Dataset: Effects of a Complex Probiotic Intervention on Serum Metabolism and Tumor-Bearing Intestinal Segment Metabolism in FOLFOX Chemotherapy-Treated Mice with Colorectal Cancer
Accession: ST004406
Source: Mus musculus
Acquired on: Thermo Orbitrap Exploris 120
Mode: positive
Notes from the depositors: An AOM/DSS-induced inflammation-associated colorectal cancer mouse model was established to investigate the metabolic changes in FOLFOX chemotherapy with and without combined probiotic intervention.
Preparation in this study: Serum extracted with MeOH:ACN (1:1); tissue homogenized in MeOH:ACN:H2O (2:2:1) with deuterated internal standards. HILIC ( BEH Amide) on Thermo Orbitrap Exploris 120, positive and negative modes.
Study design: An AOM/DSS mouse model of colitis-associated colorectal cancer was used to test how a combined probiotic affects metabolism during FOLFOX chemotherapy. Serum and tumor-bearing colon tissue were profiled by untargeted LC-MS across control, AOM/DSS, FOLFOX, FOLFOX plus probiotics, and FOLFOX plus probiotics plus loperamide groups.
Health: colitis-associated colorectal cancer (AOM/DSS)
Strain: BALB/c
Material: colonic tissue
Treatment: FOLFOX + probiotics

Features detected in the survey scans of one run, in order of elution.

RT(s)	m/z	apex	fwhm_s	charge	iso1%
251	72.081	1.1e6	21	-	-
251	204.087	8.5e5	5	-	-
251	544.284	6.6e5	4	1	24
251	345.071	5.0e5	6	-	-
251	140.002	4.5e5	28	-	-
251	186.076	2.4e5	6	-	-
252	114.066	2.2e6	54	1	4
252	374.215	1.5e6	9	1	15
252	343.234	7.3e5	7	1	17
252	428.177	5.9e5	4	-	-
252	323.169	5.5e5	4	-	-
252	654.097	5.3e5	3	-	-
252	386.240	5.0e5	6	-	-
252	357.225	4.8e5	9	1	18
252	450.159	4.0e5	4	-	-
252	143.081	3.8e5	24	-	-
252	476.247	3.7e5	4	-	-
252	333.177	3.2e5	4	-	-
252	268.019	2.4e5	5	-	-
253	188.176	1.6e6	22	-	-
253	349.055	6.3e5	6	-	-
253	331.198	5.5e5	5	-	-
253	356.076	5.2e5	3	-	-
253	146.165	4.6e5	17	-	-
253	417.245	3.5e5	4	-	-
253	712.050	3.1e5	3	3	109
253	645.332	3.0e5	4	-	-
253	1010.182	2.8e5	3	3	94
253	360.199	2.6e5	10	-	-
253	371.037	2.4e5	5	-	-
253	343.209	2.7e6	10	1	14
253	110.071	1.2e6	22	-	-
253	259.093	9.2e5	2	-	-
253	262.140	8.6e5	7	1	8
253	147.113	8.2e5	22	-	-
253	89.107	7.2e5	21	-	-
253	390.210	5.0e5	8	-	-
253	532.284	4.4e5	5	1	26
253	627.176	3.1e5	6	-	-
253	386.215	3.1e5	7	-	-
253	340.020	2.8e5	6	-	-
253	347.168	2.7e5	4	-	-
253	372.225	2.6e5	12	-	-
253	258.037	2.5e5	9	-	-
254	284.053	1.8e6	5	1	8
254	375.199	1.3e6	3	-	-
254	324.046	1.0e6	6	-	-
254	531.293	7.0e5	3	2	54
254	302.064	6.3e5	5	-	-
254	308.102	5.2e5	3	-	-
254	407.229	4.4e5	6	1	19
254	400.230	3.7e5	12	1	22
254	305.182	3.1e5	8	-	-
254	377.179	2.6e5	3	-	-
255	361.183	7.5e5	3	-	-
255	362.203	5.0e5	5	-	-
255	263.087	1.2e6	4	-	-
255	140.093	6.6e5	8	-	-
255	397.256	6.5e5	6	1	20
255	245.077	6.0e5	2	-	-
255	503.258	4.4e5	3	-	-
255	539.294	3.3e5	4	-	-
255	537.223	2.9e5	3	-	-
255	191.139	2.7e5	21	-	-
255	360.140	2.6e5	5	-	-
255	227.150	2.6e5	5	-	-
256	484.117	1.7e6	3	1	18
256	299.085	1.1e6	3	-	-
256	346.208	1.0e6	8	1	14
256	374.156	9.5e5	3	-	-
256	653.112	5.2e5	3	-	-
256	315.059	4.4e5	3	-	-
256	506.099	4.0e5	3	-	-
256	432.221	3.6e5	3	-	-
256	156.149	3.1e5	22	-	-
256	258.145	2.8e5	6	-	-
256	319.161	2.7e5	3	-	-
256	418.230	2.6e5	2	-	-
256	136.589	2.5e5	6	-	-
257	249.072	5.3e5	4	-	-
257	243.151	2.5e5	34	-	-
258	428.037	2.1e6	5	1	10
258	122.081	9.4e5	32	-	-
258	690.354	9.0e5	4	1	33
258	345.680	6.0e5	4	-	-
258	334.125	5.6e5	3	-	-
258	246.181	4.4e5	6	-	-
258	450.019	4.4e5	4	-	-
258	487.255	4.2e5	3	-	-
258	347.193	4.1e5	5	-	-
258	514.804	2.5e5	6	2	58
258	223.075	3.9e5	17	-	-
259	324.059	1.0e6	6	-	-
259	200.954	4.9e5	4	-	-
259	346.041	3.5e5	6	-	-
259	480.280	3.1e5	3	2	61
259	216.927	2.5e5	4	-	-
260	204.134	2.9e6	6	1	8
260	997.010	5.0e5	3	2	82
260	273.037	3.5e5	5	-	-
260	346.183	3.5e5	7	-	-
260	573.263	2.5e5	3	-	-
260	266.160	2.5e5	6	-	-
260	574.809	1.8e6	4	2	63
260	539.290	8.4e5	4	2	47
260	219.005	5.8e5	5	-	-
260	530.773	5.6e5	3	-	-
260	332.193	5.6e5	6	-	-
260	313.030	4.9e5	4	-	-
260	636.284	4.5e5	3	-	-
260	382.214	3.5e5	5	2	49
260	701.322	3.0e5	3	-	-
261	305.001	5.5e5	12	-	-
261	208.118	4.3e5	49	-	-
261	364.065	3.6e5	6	-	-
261	405.174	3.0e5	3	-	-
261	874.440	2.8e5	3	3	159
261	785.891	2.5e5	3	-	-
261	447.233	2.5e5	7	-	-
262	243.026	1.2e6	8	1	7
262	362.204	8.4e5	4	1	15
262	388.219	6.7e5	4	1	16
262	313.112	5.5e5	3	-	-
262	336.048	4.2e5	6	-	-
262	460.721	2.7e5	4	-	-
262	473.272	2.4e5	6	-	-
262	262.176	1.7e6	3	1	10
262	261.156	1.6e6	4	1	10
262	223.082	1.2e6	8	1	9
262	376.194	4.6e5	5	-	-
262	756.870	4.4e5	3	2	87
262	370.074	3.1e5	7	-	-
262	571.351	2.5e5	4	2	63
263	433.204	4.5e5	3	-	-
263	727.027	3.4e5	3	3	114
264	449.078	9.8e5	5	1	15
264	399.145	6.0e5	5	1	43
264	530.764	5.9e5	3	2	50
264	457.252	5.3e5	5	1	20
264	488.258	5.0e5	4	-	-
264	465.051	3.2e5	5	-	-
264	483.015	2.8e5	5	-	-
264	374.191	2.5e5	4	-	-
264	448.156	7.3e5	3	-	-
264	690.597	5.1e5	3	2	48
264	390.198	4.9e5	3	-	-
264	690.848	4.5e5	3	-	-
264	769.397	3.2e5	3	-	-
264	760.884	2.9e5	3	2	80
265	271.152	1.0e6	3	2	35
265	320.975	3.8e5	13	-	-
265	149.128	3.3e5	3	-	-
265	588.788	2.7e5	3	2	83
266	283.019	3.1e6	5	1	7
266	261.037	1.4e6	8	1	8
266	278.063	1.0e6	4	-	-
266	225.016	9.5e5	4	-	-
266	521.067	9.4e5	3	1	13
266	298.993	7.3e5	4	-	-
266	489.231	6.7e5	4	2	50
266	170.058	5.6e5	8	-	-
266	543.049	5.2e5	3	-	-
266	718.379	4.5e5	3	3	118
266	402.979	4.1e5	4	-	-
266	127.039	4.1e5	4	-	-
266	207.005	4.1e5	4	-	-
266	389.214	2.5e5	6	-	-
266	98.984	2.4e5	4	-	-
266	419.225	6.4e5	4	1	18
266	664.172	3.1e5	4	-	-
266	676.698	2.6e5	4	3	131
267	293.098	1.6e6	12	1	10
267	518.269	2.6e5	5	-	-
268	424.038	3.9e5	6	-	-
268	346.690	2.8e5	6	2	40
269	402.056	1.1e6	6	1	10
269	584.133	3.7e5	3	-	-
269	291.659	3.4e5	5	2	24
269	276.168	3.3e5	7	2	30
269	314.668	2.7e5	3	-	-
269	233.149	2.6e6	3	1	11
269	244.165	1.2e6	8	1	14
269	315.203	8.1e5	17	1	15
269	517.742	3.9e5	4	2	50
269	433.216	2.5e5	5	-	-
270	543.075	3.3e5	5	-	-
270	426.246	2.9e5	7	1	20
270	417.732	2.7e5	3	2	36
271	302.164	1.7e6	3	2	29
271	424.065	1.1e6	5	1	7
271	338.076	1.0e6	4	1	9
271	301.187	3.3e5	7	-	-
271	387.089	2.8e5	10	-	-
271	164.008	1.6e6	7	-	-
271	305.027	1.3e6	6	-	-
271	235.092	1.1e6	27	1	9
271	498.255	1.0e6	4	2	50
271	304.161	8.9e5	5	-	-
271	565.603	5.7e5	2	3	94
271	220.003	5.3e5	7	-	-
271	488.258	5.1e5	5	1	19
271	179.982	4.1e5	6	-	-
271	446.047	3.6e5	5	-	-
271	445.248	3.5e5	5	2	50
271	299.970	2.9e5	10	-	-
271	406.146	2.6e5	3	-	-
271	439.236	2.5e5	6	2	49
271	283.967	2.5e5	10	-	-
272	605.310	2.1e6	3	2	62
272	533.773	3.1e5	4	2	51
273	580.992	4.7e5	3	3	106
273	1019.121	3.6e5	3	-	-
273	1019.262	2.5e5	4	-	-
273	410.725	2.4e5	4	-	-
273	350.067	1.3e6	7	1	12
273	478.920	1.1e6	3	3	78
273	556.138	7.6e5	4	1	26
273	464.081	6.3e5	3	-	-
274	754.179	5.3e5	3	1	28
274	307.083	5.2e5	3	2	33
274	669.079	4.9e5	4	1	34
275	763.907	9.6e5	3	2	82
275	681.048	9.6e5	3	3	123
275	635.141	8.6e5	5	1	26
275	509.607	6.5e5	2	-	-
275	647.365	5.2e5	3	-	-
275	262.153	3.6e5	5	-	-
275	647.700	2.8e5	3	-	-
275	651.115	2.7e5	4	-	-
275	433.562	2.6e5	3	3	74
275	671.044	1.7e6	3	3	101
275	457.259	1.5e6	3	2	60
275	463.588	8.9e5	3	-	-
275	694.715	5.8e5	3	-	-
275	601.335	4.3e5	7	1	33
275	492.298	4.1e5	3	2	35
275	455.241	3.2e5	3	3	68
275	721.871	2.5e5	3	-	-
276	1079.472	5.0e5	2	-	-
276	416.735	2.4e5	3	-	-
277	754.660	1.1e6	2	-	-
277	634.361	3.5e5	3	-	-
277	1045.531	2.7e5	3	-	-
277	524.958	1.7e6	3	-	-
277	929.489	9.8e5	3	2	104
277	98.985	5.0e5	5	-	-
277	348.680	5.0e5	3	-	-
277	86.096	4.9e5	48	-	-
277	394.087	4.6e5	4	-	-
277	556.820	3.9e5	10	-	-
278	185.071	2.3e6	7	-	-
278	222.029	1.5e6	8	-	-
278	342.017	1.0e6	8	-	-
278	125.000	7.4e5	7	-	-
278	304.032	6.6e5	8	-	-
278	347.074	6.4e5	7	-	-
278	325.092	6.3e5	7	-	-
278	539.290	6.0e5	3	-	-
278	204.147	5.5e5	21	-	-
278	326.014	4.6e5	10	-	-
278	304.098	3.1e5	6	-	-
278	499.973	3.0e5	8	-	-
278	446.243	2.8e5	4	-	-
278	243.074	2.5e5	9	-	-
279	618.354	2.3e6	3	3	107
279	286.087	1.6e6	9	1	12
279	440.243	6.1e5	3	-	-
279	487.098	5.3e5	6	-	-
279	414.884	3.4e5	13	-	-
279	389.121	3.2e5	6	-	-
279	341.988	2.7e5	9	-	-
279	560.286	7.3e5	3	2	51
279	883.933	6.3e5	3	-	-
279	366.053	3.6e5	8	-	-
280	184.059	1.6e6	7	-	-
280	582.806	9.6e5	3	2	68
280	655.936	9.3e5	3	-	-
280	590.312	5.8e5	4	3	154
280	400.704	5.6e5	2	-	-
280	624.021	4.2e5	2	-	-
280	158.128	3.2e5	22	-	-
280	573.944	3.2e5	3	-	-
280	308.680	2.7e5	3	-	-
280	656.367	2.5e5	3	-	-
280	747.378	2.5e5	3	-	-
281	655.792	7.3e5	2	-	-
281	656.079	5.8e5	3	-	-
281	656.223	5.4e5	4	-	-
281	574.195	4.2e5	3	-	-
281	765.258	4.0e5	3	-	-
281	765.092	3.6e5	3	-	-
281	184.048	3.5e5	4	-	-
281	570.268	3.2e5	3	3	82
281	574.070	2.8e5	3	-	-
281	696.157	2.4e5	3	-	-
281	763.022	7.5e5	3	-	-
281	345.078	6.4e5	5	-	-
281	473.248	3.1e5	3	3	67
281	574.321	2.6e5	4	-	-
281	696.357	2.4e5	3	-	-
282	551.302	1.0e6	3	-	-
282	340.028	7.2e5	14	1	15
282	188.115	5.5e5	3	-	-
282	366.691	4.9e5	3	2	50
282	474.754	4.7e5	3	-	-
282	443.965	2.7e5	9	-	-
282	363.999	2.6e5	10	-	-
283	437.261	1.9e6	3	2	45
283	425.207	6.4e5	3	3	69
283	478.769	2.0e6	5	2	51
283	372.556	6.6e5	3	3	48
283	442.747	5.5e5	3	2	58
283	357.934	2.7e5	17	-	-
283	709.043	2.7e5	3	-	-
284	323.698	1.0e6	3	2	30
284	708.374	7.5e5	3	-	-
284	384.539	5.6e5	3	3	73
284	755.416	4.8e5	3	-	-
284	793.199	4.5e5	3	-	-
284	332.687	4.1e5	3	-	-
284	754.748	3.6e5	3	-	-
284	184.056	2.6e5	3	-	-
284	550.333	2.4e5	5	2	57
285	316.690	7.9e5	3	2	27
285	216.632	3.5e5	2	-	-
285	260.148	2.8e5	3	-	-
285	315.080	2.7e5	7	-	-
285	627.201	5.4e5	3	-	-
285	556.059	3.0e5	3	-	-
286	701.388	5.5e5	3	3	133
286	291.156	3.7e5	3	-	-
286	115.086	3.0e5	29	-	-
287	116.070	2.2e6	35	1	5
287	133.097	1.4e6	16	-	-
287	724.384	1.1e6	2	-	-
287	451.240	1.0e6	7	3	94
287	692.044	8.9e5	2	3	128
287	300.683	8.9e5	3	2	38
287	590.825	4.4e5	3	2	73
287	203.163	2.6e5	15	-	-
287	673.299	2.5e5	3	2	89
287	662.694	1.7e6	3	3	103
287	503.963	5.9e5	2	3	74
287	480.777	4.9e5	3	2	48
287	437.225	4.5e5	3	-	-
287	295.078	4.2e5	7	-	-
287	437.476	3.9e5	3	-	-
287	358.185	3.8e5	7	-	-
288	197.101	1.0e6	10	-	-
288	458.223	7.9e5	5	1	23
288	213.075	3.1e5	7	-	-
288	317.060	2.6e5	5	-	-
288	346.009	2.5e5	9	-	-
288	203.137	2.4e5	9	-	-
289	328.695	2.3e6	3	2	28
289	175.101	2.9e5	7	-	-
289	203.140	2.5e5	4	-	-
289	457.270	2.5e5	4	-	-
289	381.722	3.5e5	5	2	36
290	176.116	2.9e6	13	-	-
290	546.806	2.2e6	3	2	50
290	364.873	7.3e5	3	3	84
290	552.617	5.1e5	4	3	98
291	157.108	5.0e5	13	-	-
291	205.154	4.2e5	15	-	-
291	663.819	3.0e5	5	2	96
291	561.285	6.9e5	4	2	61
292	130.086	2.7e6	13	1	6
292	301.152	2.4e6	3	1	12
292	84.081	8.6e5	13	-	-
292	169.094	4.6e5	13	-	-
292	305.186	3.1e5	26	-	-
292	112.087	2.9e5	42	-	-
293	364.203	1.7e6	3	2	35
293	586.779	5.9e5	3	2	50
293	372.230	3.0e5	5	2	45
293	347.142	2.5e5	7	-	-
293	325.160	1.6e6	6	1	14
293	110.071	6.4e5	35	-	-
293	704.841	5.1e5	6	2	79
293	286.692	4.5e5	5	2	38
293	252.162	4.4e5	6	2	30
293	478.786	3.3e5	3	-	-
293	784.755	3.2e5	3	-	-
293	411.223	3.1e5	3	2	32
294	750.738	7.4e5	3	3	108
294	185.115	7.0e5	9	2	18
294	272.171	4.5e5	9	-	-
294	550.962	3.9e5	3	-	-
294	175.103	3.3e5	9	-	-
294	369.225	2.9e5	9	-	-
295	353.195	2.8e5	4	-	-
295	514.292	1.1e6	3	2	49
295	666.838	5.2e5	5	2	72
295	422.234	5.0e5	4	-	-
295	604.300	3.4e5	3	2	63
296	491.762	1.2e6	3	2	45
296	547.279	5.1e5	3	2	59
296	1030.935	2.5e5	5	-	-
297	280.661	3.4e5	3	-	-
